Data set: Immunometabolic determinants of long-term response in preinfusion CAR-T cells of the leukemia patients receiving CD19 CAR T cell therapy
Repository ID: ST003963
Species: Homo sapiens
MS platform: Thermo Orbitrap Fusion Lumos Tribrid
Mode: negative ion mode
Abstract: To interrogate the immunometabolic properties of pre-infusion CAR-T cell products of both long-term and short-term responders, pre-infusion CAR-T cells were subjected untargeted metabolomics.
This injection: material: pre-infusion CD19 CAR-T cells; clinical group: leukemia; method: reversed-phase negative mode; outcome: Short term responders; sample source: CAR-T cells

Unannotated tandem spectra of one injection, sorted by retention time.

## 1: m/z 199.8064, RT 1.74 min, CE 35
93.9089 [113] 109.9034 [84] 114.9513 [31] 137.8986 [64] 162.8386 [1000] 164.8356 [815] 199.8045 [468]

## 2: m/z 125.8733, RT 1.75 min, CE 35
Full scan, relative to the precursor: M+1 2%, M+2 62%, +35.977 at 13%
64.9701 [36] 70.0749 [34] 96.9598 [54] 125.8729 [1000]

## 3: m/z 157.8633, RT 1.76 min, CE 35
89.0240 [549] 90.0274 [92] 122.8937 [246] 125.8727 [1000] 157.8625 [389]

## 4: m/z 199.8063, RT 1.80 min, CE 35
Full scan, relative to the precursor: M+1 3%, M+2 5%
93.9088 [151] 109.9035 [112] 110.9104 [35] 137.8986 [62] 162.8386 [1000] 164.8355 [872] 199.8044 [505]

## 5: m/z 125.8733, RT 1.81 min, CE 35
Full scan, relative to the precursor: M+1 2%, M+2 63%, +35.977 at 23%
55.0186 [72] 76.8916 [59] 78.0081 [55] 83.0556 [53] 125.8727 [1000]

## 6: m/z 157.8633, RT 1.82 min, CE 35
89.0241 [140] 122.8938 [225] 125.8728 [1000] 157.8625 [340]

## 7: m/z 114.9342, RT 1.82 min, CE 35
97.9309 [1000] 114.9336 [836]

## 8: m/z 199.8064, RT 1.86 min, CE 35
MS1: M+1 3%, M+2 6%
93.9089 [127] 109.9033 [101] 110.9106 [38] 137.8985 [77] 162.8386 [1000] 164.8355 [943] 199.8044 [445]

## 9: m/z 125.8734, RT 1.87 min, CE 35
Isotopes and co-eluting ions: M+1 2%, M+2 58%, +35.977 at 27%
125.0358 [144] 125.8728 [1000] 126.0195 [191] 126.0304 [163]

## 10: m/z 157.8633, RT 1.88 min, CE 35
89.0241 [33] 122.8938 [249] 125.8728 [1000] 157.8626 [429]

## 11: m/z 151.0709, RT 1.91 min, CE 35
69.8864 [31] 78.9587 [31] 86.0510 [395] 88.0667 [944] 106.0772 [1000] 107.0501 [49] 118.8993 [35] 151.0703 [358]

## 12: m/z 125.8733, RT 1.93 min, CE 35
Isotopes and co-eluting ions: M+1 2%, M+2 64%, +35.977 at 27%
57.9059 [56] 64.0351 [56] 107.0021 [64] 120.0882 [69] 125.8728 [1000]

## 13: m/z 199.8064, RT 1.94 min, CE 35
93.9088 [167] 109.9032 [136] 110.9103 [48] 114.9509 [52] 115.9510 [37] 137.8983 [101] 162.8385 [1000] 164.8354 [867] 199.8042 [593]

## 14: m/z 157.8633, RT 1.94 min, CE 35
122.8937 [247] 125.8727 [1000] 157.8625 [328]

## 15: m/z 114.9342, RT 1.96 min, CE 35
97.9309 [1000] 114.9336 [903]

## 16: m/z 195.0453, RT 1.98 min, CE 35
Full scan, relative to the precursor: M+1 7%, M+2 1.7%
60.0532 [95] 61.0595 [77] 68.0250 [37] 87.0419 [110] 88.0149 [308] 88.0482 [337] 89.0211 [714] 89.0544 [162] 90.0274 [116] 104.9289 [34] 112.0149 [399] 113.0211 [1000] 114.0273 [750] 131.0317 [31] 132.0380 [74] 133.0443 [30] 160.8419 [306] 195.0446 [224]

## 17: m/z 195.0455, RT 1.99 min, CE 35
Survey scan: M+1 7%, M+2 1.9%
60.0531 [75] 61.0564 [76] 88.0148 [220] 88.0451 [90] 88.0481 [142] 89.0182 [173] 89.0211 [417] 89.0514 [283] 90.0244 [418] 90.0275 [65] 90.0576 [139] 91.0307 [86] 112.0148 [84] 113.0181 [382] 113.0214 [102] 114.0243 [1000] 115.0306 [775] 160.8418 [428]

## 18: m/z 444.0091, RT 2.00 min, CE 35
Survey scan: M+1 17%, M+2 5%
133.9971 [540] 149.9921 [137] 159.9763 [1000] 160.0429 [88] 160.9841 [169] 176.0377 [180] 178.0534 [809] 187.9713 [147] 194.0483 [91] 203.9659 [635] 204.0324 [81] 204.9737 [334] 221.9764 [105] 222.0430 [283] 266.0326 [775] 292.0118 [410] 310.0226 [120] 337.9843 [83]

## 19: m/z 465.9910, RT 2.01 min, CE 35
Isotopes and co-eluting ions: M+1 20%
133.9971 [91] 159.9765 [135] 160.9843 [43] 176.9791 [92] 177.0456 [66] 177.9867 [40] 204.9739 [62] 221.0352 [1000] 221.9766 [120] 261.9690 [95] 265.0250 [37] 267.9919 [44] 272.0197 [41] 288.0147 [330] 311.9815 [42] 332.0047 [426] 375.9941 [176] 421.9996 [42]

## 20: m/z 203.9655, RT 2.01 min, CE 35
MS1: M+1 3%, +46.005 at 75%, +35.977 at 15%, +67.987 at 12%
59.0518 [40] 71.0922 [34] 89.9405 [429] 99.9581 [70] 103.9199 [60] 103.9864 [57] 115.9863 [353] 117.9357 [45] 121.9513 [48] 127.9197 [193] 131.9812 [82] 133.9968 [478] 149.9917 [1000] 159.9761 [231] 168.0020 [225] 201.2509 [42]

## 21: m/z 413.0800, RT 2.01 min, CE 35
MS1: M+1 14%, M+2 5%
88.0148 [45] 88.0480 [60] 89.0210 [108] 112.0147 [131] 113.0210 [353] 114.0272 [284] 132.0378 [32] 195.0444 [1000]

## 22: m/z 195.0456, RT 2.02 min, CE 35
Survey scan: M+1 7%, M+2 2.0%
60.0530 [194] 61.0593 [139] 78.9587 [479] 87.0416 [145] 88.0147 [379] 88.0479 [400] 89.0209 [830] 89.0542 [206] 90.0189 [242] 90.0272 [132] 90.0521 [138] 91.0252 [475] 112.0145 [408] 113.0208 [1000] 114.0187 [365] 114.0271 [694] 115.0250 [880] 116.0313 [649]

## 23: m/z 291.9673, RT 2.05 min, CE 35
87.9454 [120] 113.9911 [110] 116.0068 [149] 125.9246 [118] 129.9861 [86] 132.0017 [901] 147.9968 [498] 157.9810 [1000] 160.0429 [91] 166.0071 [82] 176.0377 [111] 178.0534 [53] 191.9863 [54] 194.0484 [115] 201.9708 [608] 204.0324 [61] 222.0432 [132] 248.0222 [55]

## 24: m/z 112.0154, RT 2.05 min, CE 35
67.0187 [287] 68.0139 [91] 68.0250 [156] 95.9945 [81] 112.0148 [1000]

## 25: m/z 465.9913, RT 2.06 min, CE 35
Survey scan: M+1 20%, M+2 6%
133.9968 [98] 159.9760 [112] 176.9787 [103] 177.0452 [60] 177.9864 [37] 204.9735 [58] 221.0347 [1000] 221.9760 [120] 261.9684 [100] 265.0242 [37] 267.9911 [51] 288.0142 [343] 306.0249 [38] 311.9812 [39] 332.0043 [418] 359.9989 [37] 375.9937 [164] 421.9993 [41]

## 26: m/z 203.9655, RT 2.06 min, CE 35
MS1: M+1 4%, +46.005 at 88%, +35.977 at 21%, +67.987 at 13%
60.0515 [77] 82.9399 [50] 87.9250 [51] 89.9406 [475] 99.9586 [57] 103.9200 [81] 115.9864 [356] 127.9198 [142] 131.9811 [128] 133.9968 [532] 149.9918 [1000] 159.9761 [290] 168.0021 [126]

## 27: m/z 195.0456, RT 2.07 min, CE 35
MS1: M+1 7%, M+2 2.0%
60.0531 [95] 61.0594 [70] 68.0249 [34] 87.0418 [112] 88.0148 [300] 88.0481 [323] 89.0210 [676] 89.0543 [156] 90.0273 [122] 112.0148 [392] 113.0210 [1000] 114.0272 [729] 131.0316 [30] 132.0378 [77] 195.0445 [230]

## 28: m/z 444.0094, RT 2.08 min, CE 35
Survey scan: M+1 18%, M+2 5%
133.9970 [548] 149.9920 [136] 159.9762 [1000] 160.0428 [101] 160.9840 [174] 176.0376 [185] 178.0533 [840] 187.9711 [150] 194.0483 [97] 203.9658 [682] 204.0324 [89] 204.9736 [344] 206.0147 [85] 221.9764 [102] 222.0430 [308] 266.0326 [801] 292.0120 [459] 310.0227 [126]

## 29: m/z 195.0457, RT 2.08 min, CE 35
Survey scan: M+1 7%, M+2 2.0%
60.0531 [69] 61.0593 [67] 88.0148 [222] 88.0452 [94] 88.0481 [139] 89.0182 [182] 89.0210 [412] 89.0514 [269] 89.0544 [59] 90.0243 [428] 90.0577 [120] 91.0306 [56] 112.0148 [102] 113.0181 [339] 113.0214 [143] 114.0243 [1000] 115.0306 [790] 133.0412 [78]

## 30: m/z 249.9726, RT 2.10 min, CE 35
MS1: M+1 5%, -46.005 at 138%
62.9028 [40] 89.9407 [233] 103.9199 [48] 106.0312 [42] 115.9864 [216] 118.0020 [73] 121.1213 [41] 127.9201 [91] 129.0746 [39] 131.9815 [79] 133.9969 [1000] 149.9918 [573] 159.9762 [636] 168.0022 [165] 177.9870 [85] 179.8555 [47] 193.9812 [61] 203.9659 [101]

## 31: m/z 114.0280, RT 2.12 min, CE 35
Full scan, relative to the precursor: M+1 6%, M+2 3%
67.0186 [282] 68.0249 [217] 68.9954 [157] 68.9976 [89] 69.0312 [121] 69.9987 [159] 88.0478 [68] 91.1210 [54] 97.9309 [207] 97.9341 [44] 114.0271 [1000]

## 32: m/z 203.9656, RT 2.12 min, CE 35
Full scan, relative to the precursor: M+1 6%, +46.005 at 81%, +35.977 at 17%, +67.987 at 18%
55.9351 [55] 86.0795 [58] 86.9874 [57] 87.9078 [53] 88.9680 [52] 89.9405 [542] 94.8863 [62] 103.9198 [83] 103.9864 [82] 115.9862 [395] 123.8773 [173] 127.9197 [138] 131.9813 [77] 133.8859 [72] 133.9967 [416] 149.9917 [1000] 159.9760 [381] 168.0025 [128]

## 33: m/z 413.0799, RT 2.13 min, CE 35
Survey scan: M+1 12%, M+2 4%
88.0147 [62] 88.0480 [52] 89.0210 [107] 112.0147 [141] 113.0209 [333] 114.0272 [264] 132.0377 [32] 195.0444 [1000] 413.0780 [33]

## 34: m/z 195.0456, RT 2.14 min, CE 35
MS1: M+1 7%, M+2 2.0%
60.0531 [96] 61.0594 [75] 68.0250 [33] 87.0418 [104] 88.0148 [312] 88.0481 [340] 89.0211 [669] 89.0544 [156] 90.0273 [113] 112.0148 [388] 113.0210 [1000] 114.0273 [749] 132.0379 [72] 133.0441 [32] 160.8418 [112] 195.0444 [229]

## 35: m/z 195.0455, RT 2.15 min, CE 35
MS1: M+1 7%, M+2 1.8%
78.9587 [31] 88.0147 [49] 88.0481 [30] 89.0182 [37] 89.0211 [79] 89.0514 [52] 90.0245 [78] 90.0577 [36] 113.0181 [76] 114.0243 [175] 115.0306 [137] 160.8418 [1000]

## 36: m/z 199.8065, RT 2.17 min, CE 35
59.0135 [33] 93.9089 [201] 99.9256 [56] 109.9034 [174] 110.9106 [83] 114.9513 [95] 115.9514 [71] 125.8729 [34] 137.8986 [112] 142.9460 [31] 143.9463 [31] 162.8389 [1000] 164.8358 [906] 199.8048 [370]

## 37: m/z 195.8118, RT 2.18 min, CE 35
60.0531 [96] 61.0594 [80] 68.0250 [31] 87.0418 [87] 88.0148 [283] 88.0481 [278] 89.0211 [560] 89.0544 [150] 90.0274 [99] 112.0148 [331] 113.0210 [802] 114.0272 [517] 115.0307 [71] 132.0378 [55] 160.8417 [1000] 195.8105 [249]

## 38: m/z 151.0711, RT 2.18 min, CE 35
86.0509 [290] 88.0666 [1000] 106.0771 [927] 133.0596 [34] 151.0702 [399]

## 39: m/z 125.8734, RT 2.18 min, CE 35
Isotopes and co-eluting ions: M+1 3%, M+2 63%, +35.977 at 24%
52.0775 [87] 55.0186 [97] 125.8727 [1000]

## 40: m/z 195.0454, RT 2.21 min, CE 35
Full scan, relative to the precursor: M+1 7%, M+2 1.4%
60.0531 [94] 61.0594 [87] 87.0418 [110] 88.0148 [285] 88.0481 [321] 89.0210 [635] 89.0543 [147] 90.0273 [104] 104.9287 [84] 112.0148 [370] 113.0210 [1000] 114.0272 [710] 132.0378 [68] 132.9348 [69] 160.8418 [526] 195.0445 [196]

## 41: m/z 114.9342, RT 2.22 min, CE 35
71.0136 [32] 97.9310 [1000] 114.9337 [889]

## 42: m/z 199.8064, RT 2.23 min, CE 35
93.9089 [240] 99.9255 [59] 109.9034 [210] 110.9104 [97] 110.9341 [32] 114.9512 [74] 115.9512 [63] 137.8987 [134] 143.9463 [38] 162.8388 [959] 164.8358 [1000] 199.8048 [383]

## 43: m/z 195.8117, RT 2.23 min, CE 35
60.0530 [39] 87.0416 [43] 88.0147 [117] 88.0479 [113] 89.0209 [256] 89.0543 [57] 90.0272 [49] 112.0146 [147] 113.0209 [355] 114.0271 [226] 115.0304 [34] 160.8415 [1000] 195.8103 [261]

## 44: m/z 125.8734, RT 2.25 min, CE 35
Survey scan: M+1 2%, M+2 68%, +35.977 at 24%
53.0261 [112] 58.9032 [97] 59.0378 [89] 94.0044 [105] 113.0060 [94] 119.1066 [102] 125.8729 [1000]

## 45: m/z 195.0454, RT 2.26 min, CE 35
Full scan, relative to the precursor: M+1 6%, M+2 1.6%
60.0531 [92] 61.0593 [80] 78.9587 [46] 87.0417 [102] 88.0147 [269] 88.0480 [307] 89.0210 [611] 89.0543 [148] 90.0273 [119] 104.9287 [156] 112.0147 [356] 113.0210 [1000] 114.0272 [693] 130.9923 [41] 132.0378 [78] 132.9347 [109] 160.8418 [785] 195.0445 [205]

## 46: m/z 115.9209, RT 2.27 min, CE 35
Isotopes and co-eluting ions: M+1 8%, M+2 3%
74.0244 [65] 89.0140 [54] 98.0243 [40] 99.9254 [1000] 115.9202 [857]

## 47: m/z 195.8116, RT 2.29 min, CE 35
88.0147 [77] 88.0480 [86] 89.0210 [183] 89.0544 [33] 90.0274 [32] 112.0147 [94] 113.0210 [266] 114.0273 [161] 160.8418 [1000] 195.8108 [223]

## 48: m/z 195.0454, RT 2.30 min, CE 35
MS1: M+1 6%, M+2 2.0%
60.0531 [84] 61.0593 [72] 87.0417 [116] 88.0148 [280] 88.0480 [320] 89.0211 [609] 89.0543 [120] 90.0272 [109] 96.9692 [64] 104.9287 [214] 112.0147 [378] 113.0210 [899] 114.0272 [695] 130.9923 [62] 132.0378 [73] 132.9348 [124] 160.8418 [1000] 195.0445 [233]

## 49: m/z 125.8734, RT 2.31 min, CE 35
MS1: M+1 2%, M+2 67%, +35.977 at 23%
64.0190 [95] 125.8727 [1000]

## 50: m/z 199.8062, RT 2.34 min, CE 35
66.9437 [36] 93.9089 [323] 98.9564 [47] 99.9255 [42] 109.9035 [292] 110.9104 [112] 110.9336 [38] 114.9512 [123] 115.9513 [64] 137.8986 [158] 142.9460 [34] 143.9462 [36] 162.8388 [1000] 164.8358 [948] 171.9043 [31] 199.8048 [525]

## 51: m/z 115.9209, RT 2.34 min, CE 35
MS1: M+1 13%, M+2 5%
72.0451 [47] 74.0243 [71] 89.0141 [63] 98.0244 [45] 99.9254 [1000] 115.9202 [804]

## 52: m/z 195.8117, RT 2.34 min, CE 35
88.0147 [50] 88.0480 [50] 89.0211 [111] 112.0147 [57] 113.0210 [179] 114.0272 [127] 128.0349 [35] 160.8417 [1000] 195.8105 [240]

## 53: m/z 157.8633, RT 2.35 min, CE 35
58.0294 [46] 113.0603 [39] 122.8938 [241] 125.8728 [1000] 128.0665 [30] 157.8625 [342]

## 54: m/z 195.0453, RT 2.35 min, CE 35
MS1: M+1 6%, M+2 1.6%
60.0531 [62] 61.0593 [62] 87.0418 [90] 88.0148 [234] 88.0480 [248] 89.0210 [557] 89.0543 [111] 90.0273 [89] 96.9694 [60] 104.9287 [234] 112.0147 [286] 113.0210 [756] 114.0272 [611] 130.9921 [71] 132.0379 [60] 132.9348 [184] 160.8418 [1000] 195.0445 [186]

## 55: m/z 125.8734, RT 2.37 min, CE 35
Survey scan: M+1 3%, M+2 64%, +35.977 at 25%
52.8290 [106] 73.1932 [110] 82.5702 [116] 83.3249 [104] 90.6510 [100] 109.8012 [104] 110.8293 [98] 111.4697 [115] 125.8727 [1000]

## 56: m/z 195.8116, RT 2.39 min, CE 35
88.0146 [46] 88.0479 [44] 89.0209 [104] 112.0145 [52] 113.0208 [150] 114.0270 [96] 128.0348 [304] 160.8414 [1000] 195.8103 [276]

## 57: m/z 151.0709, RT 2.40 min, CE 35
86.0511 [312] 88.0667 [1000] 106.0772 [900] 108.0202 [41] 109.0404 [58] 123.0560 [31] 151.0703 [323]

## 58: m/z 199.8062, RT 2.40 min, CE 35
93.9089 [250] 99.9565 [33] 103.9198 [34] 109.9034 [232] 110.9104 [82] 114.9513 [89] 115.9511 [65] 137.8987 [165] 142.9463 [39] 143.9464 [39] 162.8388 [1000] 164.8358 [847] 199.8048 [562]

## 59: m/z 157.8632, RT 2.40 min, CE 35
58.0297 [42] 83.9307 [31] 122.8939 [257] 125.8728 [1000] 157.8626 [345]

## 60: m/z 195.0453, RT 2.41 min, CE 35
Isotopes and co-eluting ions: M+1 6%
60.0531 [48] 61.0593 [44] 78.9589 [53] 87.0418 [70] 88.0147 [235] 88.0480 [200] 89.0211 [491] 89.0544 [91] 90.0273 [68] 96.9692 [46] 104.9287 [221] 112.0147 [263] 113.0210 [713] 114.0272 [433] 130.9923 [70] 132.9348 [148] 160.8418 [1000] 195.0447 [145]

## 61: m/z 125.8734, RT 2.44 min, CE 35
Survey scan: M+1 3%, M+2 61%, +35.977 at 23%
69.9241 [109] 125.8727 [1000]

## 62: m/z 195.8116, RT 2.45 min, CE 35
88.0146 [47] 88.0479 [49] 89.0209 [108] 112.0146 [47] 113.0208 [132] 114.0271 [92] 128.0348 [230] 160.8414 [1000] 195.8103 [271]

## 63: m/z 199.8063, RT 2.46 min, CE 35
59.0136 [41] 66.9437 [34] 93.9089 [294] 98.9564 [41] 99.9256 [48] 99.9566 [35] 109.9035 [239] 110.9104 [118] 114.9513 [94] 115.9508 [53] 137.8986 [163] 142.9460 [34] 143.9462 [58] 162.8388 [1000] 164.8358 [865] 199.8047 [591]

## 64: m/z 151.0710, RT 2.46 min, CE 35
81.0455 [35] 86.0511 [379] 88.0667 [1000] 88.9878 [39] 106.0772 [863] 107.0498 [54] 109.0402 [36] 123.0562 [47] 151.0705 [319]

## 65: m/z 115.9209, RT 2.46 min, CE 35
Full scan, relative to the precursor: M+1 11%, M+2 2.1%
74.0244 [89] 89.0142 [56] 98.0243 [47] 99.9254 [1000] 115.9203 [786]

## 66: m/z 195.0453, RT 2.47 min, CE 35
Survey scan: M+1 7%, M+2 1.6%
61.0593 [51] 78.9588 [46] 87.0418 [61] 88.0148 [158] 88.0480 [193] 88.9452 [42] 89.0211 [324] 89.0543 [78] 90.0274 [62] 104.9287 [238] 112.0148 [175] 113.0210 [486] 114.0273 [356] 130.9924 [76] 132.0377 [38] 132.9349 [143] 160.8419 [1000] 195.0448 [100]

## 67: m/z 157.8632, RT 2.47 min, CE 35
57.0343 [35] 83.9601 [31] 113.0605 [43] 122.8939 [260] 124.8327 [30] 125.8729 [1000] 134.9073 [31] 139.8727 [31] 157.8627 [416]

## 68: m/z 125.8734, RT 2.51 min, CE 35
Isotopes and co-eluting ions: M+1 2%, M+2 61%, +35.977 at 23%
68.9132 [107] 81.0125 [97] 113.0078 [99] 125.8727 [1000]

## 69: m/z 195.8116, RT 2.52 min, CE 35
88.0146 [33] 88.0480 [36] 89.0209 [76] 112.0146 [49] 113.0208 [126] 114.0271 [84] 160.8415 [1000] 195.8103 [361]

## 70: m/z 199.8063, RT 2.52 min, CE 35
93.9089 [253] 99.9256 [35] 99.9562 [30] 109.9035 [244] 110.9105 [58] 114.9513 [115] 115.9513 [91] 137.8987 [171] 142.9466 [49] 143.9461 [50] 162.8388 [1000] 164.8358 [817] 199.8048 [517]

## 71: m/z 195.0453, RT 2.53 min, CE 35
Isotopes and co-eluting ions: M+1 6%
78.9588 [66] 87.0417 [49] 88.0148 [149] 88.0480 [163] 89.0210 [280] 89.0543 [70] 90.0273 [64] 96.9692 [33] 104.9287 [234] 112.0148 [176] 113.0210 [461] 114.0272 [346] 130.9924 [70] 132.9348 [109] 148.9182 [31] 160.8418 [1000] 195.0446 [99]

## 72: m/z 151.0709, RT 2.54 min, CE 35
82.0294 [38] 86.0510 [316] 88.0666 [1000] 106.0771 [903] 107.0497 [35] 133.0596 [31] 151.0702 [349]

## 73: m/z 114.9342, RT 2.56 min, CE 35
97.9309 [1000] 114.9335 [920]

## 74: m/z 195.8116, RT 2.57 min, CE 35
88.0147 [37] 89.0210 [61] 112.0148 [35] 113.0210 [89] 114.0273 [66] 160.8418 [1000] 195.8108 [189]
